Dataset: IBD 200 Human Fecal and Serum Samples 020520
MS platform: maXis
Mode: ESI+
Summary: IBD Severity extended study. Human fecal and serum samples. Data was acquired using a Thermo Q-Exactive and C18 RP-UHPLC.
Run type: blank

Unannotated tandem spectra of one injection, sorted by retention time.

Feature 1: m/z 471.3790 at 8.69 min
- 137.009 100
- 153.004 64
- 121.014 54
- 171.014 40
- 179.002 26
- 155.019 20
- 118.999 19
- 194.996 14
- 221.102 13
- 239.113 12

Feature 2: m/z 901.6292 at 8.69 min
- 433.298 100
- 434.300 37
- 435.298 16
- 497.380 4

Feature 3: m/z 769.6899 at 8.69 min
- 179.001 100
- 194.997 71
- 435.281 47
- 197.012 44
- 229.003 38
- 213.006 32
- 281.105 32
- 210.992 26
- 449.292 25
- 180.981 25

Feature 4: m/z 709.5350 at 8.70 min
- 707.504 100
- 707.168 4

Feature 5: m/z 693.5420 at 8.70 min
- 691.508 100
- 339.059 45
- 691.451 43
- 690.441 36
- 194.996 23
- 673.420 22
- 254.965 20
- 691.336 19
- 677.525 17
- 690.495 16

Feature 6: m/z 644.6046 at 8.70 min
- 121.014 100
- 391.304 81
- 137.009 73
- 641.476 42
- 153.004 41
- 171.014 30
- 194.996 29
- 642.477 25
- 263.094 25
- 179.002 25

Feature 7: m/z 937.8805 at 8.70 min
- 471.366 100
- 472.371 35
- 239.112 23
- 221.104 16
- 433.300 16
- 473.372 13
- 511.360 9
- 603.481 8
- 602.487 7
- 469.347 7

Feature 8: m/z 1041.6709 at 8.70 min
- 511.360 100
- 551.269 41
- 512.363 35
- 513.373 32
- 552.269 20
- 433.298 17
- 573.377 12
- 553.262 11
- 514.375 9
- 549.289 8

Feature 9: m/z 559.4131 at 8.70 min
- 225.043 100
- 525.340 86
- 557.310 74
- 293.142 72
- 207.032 53
- 193.016 50
- 557.358 45
- 227.023 42
- 294.145 40
- 211.029 40

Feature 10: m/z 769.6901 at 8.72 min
- 179.002 100
- 194.997 68
- 213.007 45
- 435.278 41
- 197.011 40
- 281.105 40
- 229.002 33
- 164.986 29
- 210.991 29
- 449.296 28

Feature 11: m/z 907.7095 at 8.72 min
- 433.298 100
- 434.299 70
- 435.297 57
- 601.485 57
- 602.486 26
- 436.298 21
- 603.485 13
- 497.380 11
- 475.399 10
- 307.211 7

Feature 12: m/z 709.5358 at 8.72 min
- 707.504 100

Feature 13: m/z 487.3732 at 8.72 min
- 137.009 100
- 153.004 77
- 171.015 45
- 239.113 24
- 121.014 23
- 221.103 23
- 155.020 21
- 467.335 20
- 139.005 19
- 469.347 15

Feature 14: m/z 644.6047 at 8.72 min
- 137.009 100
- 121.014 99
- 391.304 94
- 179.002 39
- 153.004 39
- 641.472 38
- 373.294 35
- 642.474 31
- 171.015 30
- 194.996 28

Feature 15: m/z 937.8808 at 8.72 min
- 471.367 100
- 472.371 33
- 239.113 27
- 221.102 16
- 473.370 11
- 433.298 11
- 435.277 8
- 677.481 8
- 771.667 7
- 483.333 7

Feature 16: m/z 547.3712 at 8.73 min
- 209.047 100
- 214.984 94
- 385.257 89
- 321.166 83
- 194.996 83
- 171.018 79
- 229.003 72
- 153.004 64
- 545.410 59
- 179.000 54

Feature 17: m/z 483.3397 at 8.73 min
- 137.009 100
- 153.004 68
- 171.014 38
- 467.336 35
- 239.112 32
- 323.238 27
- 155.019 24
- 481.260 17
- 221.103 15
- 118.997 12

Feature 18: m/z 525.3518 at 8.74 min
- 523.325 100
- 507.422 62
- 153.004 44
- 137.010 39
- 509.349 36
- 509.396 35
- 171.014 33
- 508.413 30
- 121.014 29
- 271.132 27

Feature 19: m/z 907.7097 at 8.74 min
- 433.298 100
- 434.299 69
- 435.296 63
- 601.483 57
- 602.487 37
- 436.299 21
- 603.485 11
- 497.379 10
- 475.399 9
- 429.283 7

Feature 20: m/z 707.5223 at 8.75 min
- 705.491 100
- 705.428 19
- 339.051 15
- 704.467 14
- 691.512 13
- 704.425 12
- 705.227 10
- 704.223 8
- 179.001 7

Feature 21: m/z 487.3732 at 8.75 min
- 137.009 100
- 153.004 71
- 171.014 45
- 221.103 34
- 121.014 30
- 239.113 25
- 155.018 22
- 118.999 18
- 467.334 17
- 139.006 14

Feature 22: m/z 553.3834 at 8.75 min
- 137.009 100
- 551.271 96
- 550.292 60
- 551.375 60
- 550.623 59
- 293.137 47
- 551.337 47
- 196.985 43
- 551.626 42
- 171.019 42

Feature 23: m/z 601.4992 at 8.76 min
- 179.002 100
- 194.996 56
- 197.012 33
- 213.007 27
- 229.002 27
- 599.389 27
- 164.985 26
- 180.982 23
- 249.080 21
- 210.991 19

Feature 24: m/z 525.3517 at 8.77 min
- 523.330 100
- 507.414 87
- 137.009 70
- 509.344 50
- 153.005 45
- 508.421 34
- 509.387 30
- 171.014 29
- 121.013 21
- 155.018 18

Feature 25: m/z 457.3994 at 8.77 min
- 121.014 100
- 137.009 76
- 153.004 42
- 171.014 29
- 155.019 18
- 122.014 15
- 118.998 13
- 138.009 10
- 123.011 6
- 139.007 5

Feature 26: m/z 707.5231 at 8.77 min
- 705.486 100
- 704.428 26
- 691.516 19
- 692.519 17
- 704.478 16
- 339.058 16
- 523.409 12
- 470.780 12
- 238.969 12
- 340.058 11

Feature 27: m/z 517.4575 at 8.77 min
- 121.014 100
- 153.003 71
- 137.009 71
- 514.375 40
- 171.014 34
- 515.374 31
- 515.300 29
- 205.107 28
- 391.304 26
- 475.397 23

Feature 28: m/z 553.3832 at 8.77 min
- 551.284 100
- 550.285 74
- 550.628 73
- 537.413 72
- 551.628 59
- 153.003 48
- 225.045 45
- 551.357 44
- 551.388 41
- 123.044 34

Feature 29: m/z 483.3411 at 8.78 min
- 137.008 100
- 153.004 72
- 171.013 60
- 467.333 43
- 155.019 35
- 239.112 29
- 323.240 24
- 221.103 18
- 121.014 14
- 481.260 14

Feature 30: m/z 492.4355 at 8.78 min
- 137.009 100
- 121.014 95
- 153.004 79
- 171.014 44
- 139.005 30
- 221.102 27
- 155.019 27
- 239.113 25
- 118.999 22
- 205.108 22
